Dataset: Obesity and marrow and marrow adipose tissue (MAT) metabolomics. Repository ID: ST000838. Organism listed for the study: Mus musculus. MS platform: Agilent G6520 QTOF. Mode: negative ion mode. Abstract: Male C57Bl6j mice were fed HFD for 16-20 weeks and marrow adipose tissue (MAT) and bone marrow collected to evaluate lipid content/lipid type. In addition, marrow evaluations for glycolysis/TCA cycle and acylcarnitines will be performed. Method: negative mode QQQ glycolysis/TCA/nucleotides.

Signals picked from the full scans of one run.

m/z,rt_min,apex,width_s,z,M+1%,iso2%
137.062,1.93,1.7e3,12,-,-,-
628.294,1.93,1.5e3,25,-,-,-
716.339,1.93,1.5e3,15,-,-,-
57.036,1.93,1.5e3,12,-,-,-
343.173,1.93,1.4e3,7,-,-,-
87.010,1.93,1.4e3,12,-,-,-
90.987,1.93,1.3e3,10,-,-,-
506.261,1.93,1.3e3,11,-,-,-
95.051,1.93,1.3e3,11,-,-,-
650.302,1.93,1.3e3,15,-,-,-
522.266,1.93,1.2e3,11,-,-,-
127.042,1.93,1.1e3,14,-,-,-
151.078,1.93,1.1e3,9,-,-,-
120.902,1.93,1.0e3,7,-,-,-
442.192,1.93,9.5e2,14,-,-,-
369.149,1.95,2.0e3,13,-,-,-
393.280,1.95,2.0e3,15,-,-,-
139.077,1.95,1.9e3,13,-,-,-
393.192,1.95,1.7e3,8,-,-,-
195.104,1.95,1.7e3,12,-,-,-
76.971,1.95,1.5e3,14,-,-,-
275.150,1.95,1.5e3,7,-,-,-
492.260,1.95,1.3e3,8,-,-,-
217.109,1.95,1.1e3,13,-,-,-
359.180,1.96,2.0e3,5,-,-,-
273.136,1.96,2.0e3,17,-,-,-
315.152,1.96,2.0e3,11,-,-,-
385.171,1.96,1.9e3,5,-,-,-
111.046,1.96,1.8e3,11,-,-,-
211.100,1.96,1.8e3,10,-,-,-
723.338,1.96,1.7e3,9,-,-,-
209.074,1.96,1.7e3,10,-,-,-
153.092,1.96,1.7e3,12,-,-,-
99.046,1.96,1.3e3,12,-,-,-
596.286,1.96,1.2e3,13,-,-,-
121.047,1.96,1.2e3,5,-,-,-
176.048,1.96,1.0e3,6,-,-,-
694.332,1.96,1.0e3,5,-,-,-
243.128,1.98,1.7e3,14,-,-,-
327.155,1.98,1.6e3,5,-,-,-
269.140,1.98,1.5e3,8,-,-,-
199.100,1.98,1.5e3,11,-,-,-
365.155,1.98,1.4e3,11,-,-,-
311.144,1.98,1.3e3,6,-,-,-
97.067,1.98,1.3e3,11,-,-,-
215.094,1.98,1.2e3,12,-,-,-
227.203,2.00,9.5e2,6,-,-,-
186.975,2.01,1.3e3,15,-,-,-
526.248,2.01,1.2e3,16,-,-,-
757.361,2.03,1.4e3,6,-,-,-
845.416,2.03,1.2e3,9,-,-,-
709.333,2.05,2.0e3,7,-,-,-
683.323,2.05,1.8e3,5,1,36,-
620.276,2.05,1.6e3,8,-,-,-
152.885,2.05,1.5e3,14,-,-,-
741.349,2.05,1.3e3,8,-,-,-
819.380,2.05,1.2e3,13,-,-,-
644.314,2.05,1.2e3,20,-,-,-
570.263,2.05,1.1e3,15,-,-,-
704.331,2.05,9.9e2,12,-,-,-
728.345,2.05,8.3e2,4,-,-,-
542.249,2.06,1.9e3,14,-,-,-
270.801,2.06,1.9e3,10,-,-,-
528.254,2.06,1.8e3,17,-,-,-
266.807,2.06,1.8e3,12,-,-,-
92.929,2.06,1.7e3,14,-,-,-
309.113,2.06,1.6e3,13,-,-,-
604.272,2.06,1.5e3,14,-,-,-
94.926,2.06,1.4e3,9,-,-,-
440.190,2.06,1.3e3,11,-,-,-
276.935,2.06,1.3e3,7,-,-,-
474.219,2.06,1.3e3,9,-,-,-
150.888,2.06,1.1e3,10,-,-,-
421.180,2.08,1.9e3,7,-,-,-
337.118,2.08,1.9e3,8,-,-,-
430.189,2.08,1.8e3,14,-,-,-
451.213,2.08,1.7e3,6,-,-,-
739.354,2.08,1.2e3,9,-,-,-
255.825,2.08,1.2e3,8,-,-,-
598.280,2.08,9.7e2,11,-,-,-
606.275,2.08,8.8e2,7,-,-,-
289.057,2.10,1.6e3,6,-,-,-
514.231,2.10,1.5e3,9,-,-,-
358.155,2.10,1.4e3,10,-,-,-
257.928,2.10,1.3e3,15,-,-,-
250.044,2.10,1.3e3,12,-,-,-
198.957,2.10,1.3e3,16,-,-,-
393.158,2.10,1.2e3,7,-,-,-
307.100,2.10,1.2e3,7,-,-,-
302.094,2.10,1.1e3,13,-,-,-
332.105,2.10,9.3e2,7,-,-,-
516.227,2.11,1.8e3,14,-,-,-
358.161,2.11,1.7e3,16,-,-,-
556.259,2.11,1.4e3,18,-,-,-
662.308,2.11,1.1e3,11,-,-,-
482.221,2.11,1.0e3,7,-,-,-
408.192,2.11,9.9e2,8,-,-,-
291.120,2.11,8.4e2,5,-,-,-
247.182,2.11,8.4e2,10,-,-,-
365.149,2.13,2.1e3,7,-,-,-
